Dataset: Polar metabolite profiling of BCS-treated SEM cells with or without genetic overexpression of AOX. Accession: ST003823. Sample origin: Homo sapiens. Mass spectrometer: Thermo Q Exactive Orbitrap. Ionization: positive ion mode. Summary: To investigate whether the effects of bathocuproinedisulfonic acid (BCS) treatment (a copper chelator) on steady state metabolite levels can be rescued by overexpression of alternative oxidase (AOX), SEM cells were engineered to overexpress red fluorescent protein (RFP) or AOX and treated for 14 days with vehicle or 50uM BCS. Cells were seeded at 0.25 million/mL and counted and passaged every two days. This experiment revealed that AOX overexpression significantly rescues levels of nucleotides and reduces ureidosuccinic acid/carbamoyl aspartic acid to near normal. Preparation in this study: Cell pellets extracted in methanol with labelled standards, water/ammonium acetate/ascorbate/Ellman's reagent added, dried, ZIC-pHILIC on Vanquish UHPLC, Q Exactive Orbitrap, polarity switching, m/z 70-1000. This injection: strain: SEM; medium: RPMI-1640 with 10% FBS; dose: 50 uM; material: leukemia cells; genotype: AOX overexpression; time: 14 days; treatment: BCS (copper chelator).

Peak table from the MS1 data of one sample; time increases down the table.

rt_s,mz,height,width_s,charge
126,210.148,1.9e5,7,-
126,608.383,1.8e5,6,-
126,298.220,1.6e5,6,-
126,946.708,1.4e5,19,-
126,168.138,1.3e5,18,-
126,187.180,1.3e5,7,-
126,241.142,1.3e5,6,-
126,461.356,1.2e5,12,-
126,281.138,9.5e4,18,-
128,520.330,5.1e5,7,1
128,564.354,3.4e5,9,-
128,230.117,3.0e5,7,-
128,191.127,2.6e5,6,-
128,494.322,2.3e5,7,-
128,274.200,2.0e5,9,-
128,310.109,1.7e5,18,-
128,186.148,1.6e5,7,-
128,150.127,1.6e5,105,-
128,230.138,1.6e5,18,-
128,229.142,1.3e5,10,-
128,288.288,1.2e5,7,-
129,180.101,5.8e5,9,-
129,183.101,4.1e5,7,-
129,155.106,2.8e5,22,-
129,299.195,2.5e5,7,-
129,395.992,2.4e5,6,-
129,380.034,2.4e5,6,-
129,211.132,2.0e5,16,-
129,513.113,1.7e5,7,-
129,164.106,1.5e5,7,-
129,214.143,1.3e5,19,-
129,120.080,1.2e5,9,-
129,109.101,1.0e5,10,-
129,377.164,9.6e4,21,-
129,111.080,9.1e4,12,-
131,245.174,5.9e5,7,-
131,209.153,5.6e5,9,-
131,269.098,5.4e5,102,-
131,294.153,4.5e5,6,-
131,274.273,4.2e5,12,-
